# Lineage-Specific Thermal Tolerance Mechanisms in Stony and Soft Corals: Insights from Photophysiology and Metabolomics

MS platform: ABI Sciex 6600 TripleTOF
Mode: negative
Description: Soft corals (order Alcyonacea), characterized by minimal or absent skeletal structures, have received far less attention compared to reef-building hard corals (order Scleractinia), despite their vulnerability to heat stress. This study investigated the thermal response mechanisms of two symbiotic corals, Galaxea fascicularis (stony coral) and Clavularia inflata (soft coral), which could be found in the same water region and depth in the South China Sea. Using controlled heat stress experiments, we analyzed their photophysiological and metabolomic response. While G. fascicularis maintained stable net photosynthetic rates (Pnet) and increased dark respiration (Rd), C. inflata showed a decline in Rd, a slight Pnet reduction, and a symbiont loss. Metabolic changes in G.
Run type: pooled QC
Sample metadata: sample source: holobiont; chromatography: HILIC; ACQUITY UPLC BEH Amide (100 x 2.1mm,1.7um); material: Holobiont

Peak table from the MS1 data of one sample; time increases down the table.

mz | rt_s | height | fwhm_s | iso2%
341.077 | 352 | 9.4e5 | 4 | -
99.020 | 353 | 1.0e7 | 8 | -
149.072 | 353 | 7.7e6 | 5 | -
87.020 | 353 | 5.8e6 | 59 | -
525.161 | 353 | 2.2e6 | 3 | -
599.117 | 353 | 1.0e6 | 3 | -
225.008 | 353 | 9.3e5 | 3 | -
145.014 | 354 | 4.1e6 | 5 | 7
325.102 | 354 | 2.7e6 | 5 | -
325.089 | 354 | 2.4e6 | 4 | 17
509.188 | 354 | 2.3e6 | 3 | -
225.088 | 354 | 1.6e6 | 5 | -
167.083 | 354 | 1.3e6 | 4 | -
423.066 | 354 | 7.8e5 | 5 | -
341.065 | 354 | 7.6e5 | 5 | -
407.092 | 354 | 7.4e5 | 5 | -
260.078 | 354 | 6.8e5 | 19 | -
91.030 | 354 | 7.6e6 | 21 | -
129.019 | 354 | 1.9e6 | 9 | -
269.114 | 355 | 1.1e6 | 3 | -
103.004 | 355 | 8.0e5 | 20 | -
486.250 | 356 | 1.3e6 | 3 | -
130.051 | 356 | 1.1e6 | 7 | -
191.056 | 356 | 1.1e6 | 11 | -
125.024 | 356 | 7.3e5 | 4 | -
164.035 | 356 | 6.8e5 | 23 | -
193.072 | 357 | 5.8e6 | 4 | -
175.061 | 357 | 1.4e6 | 4 | -
205.035 | 357 | 6.8e5 | 4 | -
161.046 | 358 | 2.9e6 | 5 | -
359.015 | 358 | 1.4e6 | 10 | -
172.063 | 359 | 1.1e6 | 17 | -
404.105 | 359 | 3.9e6 | 3 | -
377.086 | 359 | 2.3e6 | 3 | -
236.990 | 359 | 9.2e5 | 11 | -
401.130 | 359 | 8.3e5 | 4 | -
379.082 | 359 | 7.4e5 | 3 | -
423.114 | 359 | 7.2e5 | 4 | -
99.020 | 360 | 9.5e6 | 9 | -
503.162 | 362 | 2.0e6 | 4 | -
205.000 | 362 | 1.7e6 | 18 | -
117.929 | 362 | 1.2e6 | 11 | -
171.041 | 362 | 9.4e5 | 7 | -
195.906 | 362 | 1.7e6 | 9 | -
194.906 | 363 | 1.2e7 | 8 | -
116.929 | 363 | 1.0e7 | 11 | -
176.093 | 363 | 7.5e5 | 17 | -
191.020 | 364 | 4.0e6 | 3 | -
145.014 | 364 | 3.1e6 | 3 | -
122.036 | 365 | 1.7e6 | 22 | -
118.051 | 365 | 7.1e5 | 11 | -
282.096 | 365 | 3.6e6 | 3 | -
172.958 | 365 | 3.4e6 | 11 | -
74.025 | 365 | 1.1e6 | 260 | -
156.103 | 365 | 9.2e5 | 3 | -
172.098 | 365 | 9.0e5 | 3 | -
304.078 | 365 | 7.1e5 | 3 | -
162.960 | 367 | 9.2e5 | 3 | -
100.986 | 367 | 6.9e5 | 3 | -
516.952 | 369 | 5.2e6 | 9 | -
434.949 | 369 | 4.9e6 | 9 | -
352.945 | 369 | 2.6e6 | 10 | -
728.880 | 369 | 2.4e6 | 7 | -
556.944 | 369 | 2.3e6 | 9 | -
540.913 | 369 | 1.3e6 | 7 | -
834.845 | 369 | 1.2e6 | 9 | -
314.969 | 369 | 1.1e6 | 9 | -
450.980 | 369 | 1.4e7 | 9 | -
368.977 | 369 | 9.3e6 | 9 | -
675.899 | 369 | 2.4e6 | 6 | -
474.941 | 369 | 1.7e6 | 9 | -
662.909 | 369 | 1.4e6 | 7 | -
875.846 | 369 | 1.4e6 | 7 | -
811.386 | 369 | 1.2e6 | 6 | -
940.810 | 369 | 1.0e6 | 8 | -
831.383 | 369 | 9.8e5 | 5 | -
311.969 | 369 | 8.9e5 | 9 | -
720.950 | 370 | 6.9e6 | 7 | -
638.948 | 370 | 5.0e6 | 7 | -
586.974 | 370 | 4.5e6 | 4 | -
346.019 | 370 | 4.0e6 | 7 | -
724.916 | 370 | 3.7e6 | 5 | -
826.915 | 370 | 3.0e6 | 7 | -
916.847 | 370 | 3.0e6 | 7 | -
953.884 | 370 | 2.8e6 | 5 | -
560.978 | 370 | 2.5e6 | 6 | -
744.912 | 370 | 2.3e6 | 7 | -
396.972 | 370 | 2.2e6 | 7 | -
769.881 | 370 | 2.1e6 | 6 | -
965.866 | 370 | 1.9e6 | 5 | -
478.975 | 370 | 1.9e6 | 7 | -
836.442 | 370 | 1.8e6 | 4 | -
789.878 | 370 | 1.8e6 | 7 | -
660.454 | 370 | 1.7e6 | 5 | -
1014.882 | 370 | 1.6e6 | 7 | -
642.913 | 370 | 1.6e6 | 7 | -
778.401 | 370 | 1.6e6 | 5 | -
1063.813 | 370 | 1.5e6 | 5 | -
1059.848 | 370 | 1.5e6 | 5 | -
179.056 | 370 | 1.4e6 | 3 | -
801.860 | 370 | 1.4e6 | 6 | -
928.828 | 370 | 1.4e6 | 6 | -
331.000 | 370 | 1.3e6 | 7 | -
707.875 | 370 | 1.3e6 | 5 | -
770.977 | 370 | 1.3e6 | 5 | -
799.404 | 370 | 1.3e6 | 5 | -
792.483 | 370 | 1.2e6 | 3 | -
977.845 | 370 | 1.2e6 | 7 | -
922.410 | 370 | 1.2e6 | 6 | -
569.934 | 370 | 1.2e6 | 7 | -
819.402 | 370 | 1.2e6 | 7 | -
687.878 | 370 | 1.0e6 | 7 | -
781.862 | 370 | 1.0e6 | 7 | -
272.013 | 370 | 9.7e5 | 7 | -
611.437 | 370 | 8.3e5 | 3 | -
581.914 | 370 | 7.4e5 | 7 | -
1075.794 | 370 | 7.1e5 | 6 | -
127.001 | 371 | 1.1e7 | 7 | -
721.958 | 371 | 8.5e6 | 5 | -
774.942 | 371 | 8.1e6 | 5 | -
827.923 | 371 | 7.6e6 | 5 | -
1008.970 | 371 | 7.4e6 | 5 | -
627.976 | 371 | 6.9e6 | 5 | -
753.936 | 371 | 6.6e6 | 5 | -
1032.931 | 371 | 6.5e6 | 5 | -
659.953 | 371 | 6.4e6 | 5 | -
745.920 | 371 | 6.3e6 | 5 | -
806.918 | 371 | 6.0e6 | 5 | -
651.937 | 371 | 5.9e6 | 6 | -
671.934 | 371 | 5.4e6 | 5 | -
782.957 | 371 | 5.3e6 | 3 | -
909.925 | 371 | 5.2e6 | 5 | -
856.944 | 371 | 4.8e6 | 4 | -
765.917 | 371 | 4.7e6 | 6 | -
921.907 | 371 | 4.7e6 | 4 | -
798.903 | 371 | 4.7e6 | 5 | -
618.951 | 371 | 4.7e6 | 5 | -
1056.893 | 371 | 4.4e6 | 5 | -
847.920 | 371 | 4.4e6 | 4 | -
859.902 | 371 | 4.4e6 | 5 | -
818.900 | 371 | 4.4e6 | 5 | -
933.887 | 371 | 4.0e6 | 5 | -
908.917 | 371 | 4.0e6 | 6 | -
373.010 | 371 | 3.9e6 | 7 | -
990.920 | 371 | 3.9e6 | 6 | 25
985.008 | 371 | 3.7e6 | 5 | -
750.980 | 371 | 3.6e6 | 4 | -
900.903 | 371 | 3.6e6 | 4 | -
775.443 | 371 | 3.4e6 | 4 | -
929.922 | 371 | 3.2e6 | 4 | -
1114.935 | 371 | 3.1e6 | 5 | -
722.461 | 371 | 2.9e6 | 5 | -
642.981 | 371 | 2.9e6 | 5 | -
640.458 | 371 | 2.8e6 | 5 | -
763.463 | 371 | 2.8e6 | 4 | -
904.867 | 371 | 2.7e6 | 5 | -
455.013 | 371 | 2.5e6 | 6 | -
1027.872 | 371 | 2.5e6 | 5 | -
941.903 | 371 | 2.5e6 | 5 | -
565.969 | 371 | 2.4e6 | 5 | -
807.420 | 371 | 2.3e6 | 4 | -
994.887 | 371 | 2.2e6 | 5 | -
754.438 | 371 | 2.2e6 | 5 | -
1121.857 | 371 | 2.2e6 | 3 | -
863.866 | 371 | 2.1e6 | 7 | -
108.007 | 371 | 2.0e6 | 7 | -
577.950 | 371 | 1.9e6 | 5 | -
934.389 | 371 | 1.9e6 | 6 | -
1006.867 | 371 | 1.8e6 | 5 | -
673.028 | 371 | 1.8e6 | 5 | -
783.460 | 371 | 1.8e6 | 3 | -
713.436 | 371 | 1.8e6 | 5 | -
845.465 | 371 | 1.7e6 | 3 | -
705.421 | 371 | 1.7e6 | 5 | -
1016.392 | 371 | 1.6e6 | 3 | -
917.943 | 371 | 1.6e6 | 4 | -
975.390 | 371 | 1.5e6 | 4 | -
905.367 | 371 | 1.5e6 | 5 | -
1154.926 | 371 | 1.4e6 | 5 | -
840.407 | 371 | 1.4e6 | 4 | -
689.476 | 371 | 1.4e6 | 4 | -
652.439 | 371 | 1.4e6 | 6 | -
883.862 | 371 | 1.4e6 | 8 | -
1162.858 | 371 | 1.4e6 | 5 | -
913.386 | 371 | 1.3e6 | 7 | -
1104.816 | 371 | 1.3e6 | 6 | -
1145.817 | 371 | 1.3e6 | 6 | -
607.472 | 371 | 1.3e6 | 3 | -
852.387 | 371 | 1.3e6 | 7 | -
185.018 | 371 | 1.2e6 | 7 | -
946.369 | 371 | 1.2e6 | 5 | -
755.953 | 371 | 1.2e6 | 3 | -
167.007 | 371 | 1.2e6 | 7 | -
1051.833 | 371 | 1.2e6 | 6 | -
1076.889 | 371 | 1.1e6 | 5 | -
939.449 | 371 | 1.1e6 | 3 | -
942.406 | 371 | 1.1e6 | 5 | -
895.843 | 371 | 1.0e6 | 7 | -
983.409 | 371 | 1.0e6 | 4 | -
587.476 | 371 | 1.0e6 | 6 | -
